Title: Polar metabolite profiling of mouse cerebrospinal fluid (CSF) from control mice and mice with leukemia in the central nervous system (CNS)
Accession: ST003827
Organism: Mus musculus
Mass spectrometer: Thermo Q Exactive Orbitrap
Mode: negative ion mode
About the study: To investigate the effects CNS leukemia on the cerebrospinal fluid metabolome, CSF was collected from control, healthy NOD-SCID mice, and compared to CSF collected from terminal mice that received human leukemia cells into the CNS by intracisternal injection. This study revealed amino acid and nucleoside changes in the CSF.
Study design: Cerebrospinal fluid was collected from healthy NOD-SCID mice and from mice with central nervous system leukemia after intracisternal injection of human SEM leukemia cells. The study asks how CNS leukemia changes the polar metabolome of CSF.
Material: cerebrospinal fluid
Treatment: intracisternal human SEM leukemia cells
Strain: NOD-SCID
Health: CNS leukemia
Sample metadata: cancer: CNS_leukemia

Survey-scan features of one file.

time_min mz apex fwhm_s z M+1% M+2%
18.13 127.004 5.9e5 8 - - -
18.35 128.035 1.9e6 20 - - -
18.35 96.970 1.3e6 39 - - -
18.48 145.014 1.7e6 7 - - -
18.51 129.019 2.1e6 7 - - -
18.54 117.019 1.5e6 33 - - -
18.57 120.067 1.2e6 23 - - -
18.62 109.041 7.5e5 25 1 6 -
18.70 124.040 1.1e6 11 - - -
18.73 129.019 2.1e6 26 - - -
18.73 94.993 7.9e5 60 - - -
19.00 306.985 3.3e6 6 1 12 9
19.00 364.991 1.5e6 6 1 15 7
19.00 426.938 1.4e6 5 1 17 12
19.00 257.981 1.1e6 6 1 14 10
19.00 416.947 7.8e5 6 1 15 8
19.00 106.996 1.9e6 72 - - -
19.06 128.035 1.9e6 10 - - -
19.06 109.041 8.0e5 41 - - -
19.06 87.009 7.4e5 108 - - -
19.06 111.009 6.7e5 95 - - -
19.08 396.960 3.9e6 3 - - -
19.08 145.014 3.1e6 43 - - -
19.08 100.986 2.1e6 61 - - -
19.08 257.981 2.1e6 3 - - -
19.08 75.009 1.7e6 87 - - -
19.08 117.019 1.5e6 28 - - -
19.08 120.067 1.1e6 25 - - -
19.08 124.040 1.1e6 21 - - -
19.08 259.985 6.3e5 3 - - -
19.08 307.989 4.9e5 3 1 11 -
19.08 152.989 4.8e5 16 - - -
19.13 334.896 1.4e6 3 - - -
19.13 400.868 1.3e6 3 1 4 -
19.13 294.904 1.1e6 3 - - -
19.13 440.861 6.5e5 3 - - -
19.13 268.924 6.1e5 3 - - -
19.14 306.985 3.6e6 3 - - -
19.14 362.993 2.6e6 3 1 16 71
19.14 257.981 1.8e6 3 1 17 30
19.14 275.013 1.8e6 3 1 12 5
19.14 426.938 1.7e6 3 1 15 11
19.14 416.947 9.0e5 3 1 16 7
19.25 128.035 1.7e6 11 - - -
19.25 120.067 1.2e6 21 - - -
19.38 124.040 9.5e5 10 - - -
19.41 94.993 8.7e5 31 - - -
19.41 88.004 6.7e5 33 - - -
19.44 80.965 7.8e5 84 - - -
19.49 111.009 5.6e5 16 - - -
19.52 145.014 1.5e6 7 - - -
19.60 123.056 8.7e5 21 - - -
19.74 109.041 7.2e5 10 - - -
19.79 129.019 1.9e6 31 - - -
19.85 75.009 1.7e6 20 - - -
19.88 364.991 4.8e5 3 1 13 7
19.99 110.025 5.4e5 39 - - -
20.01 123.056 8.9e5 10 - - -
20.01 116.929 5.4e5 105 - - -
20.10 100.986 1.3e6 36 - - -
20.10 106.996 1.2e6 25 - - -
20.18 123.056 1.0e6 10 - - -
20.18 109.041 8.4e5 31 - - -
20.20 120.067 1.6e6 43 - - -
20.31 89.024 3.3e6 79 - - -
20.31 128.035 1.9e6 64 - - -
20.31 99.009 9.6e5 34 - - -
20.31 80.965 8.8e5 49 - - -
20.34 75.009 1.9e6 33 - - -
20.34 106.996 1.2e6 25 - - -
20.34 123.056 1.1e6 7 - - -
20.34 127.004 5.6e5 16 - - -
20.34 95.980 5.3e5 59 - - -
20.45 145.014 1.6e6 13 - - -
20.48 94.993 1.1e6 59 - - -
20.70 127.004 5.3e5 16 - - -
20.75 120.067 1.3e6 30 - - -
20.75 109.041 7.9e5 11 - - -
20.78 94.993 1.2e6 18 - - -
20.81 116.929 6.0e5 52 - - -
20.89 75.009 1.8e6 21 - - -
20.92 127.004 5.4e5 15 - - -
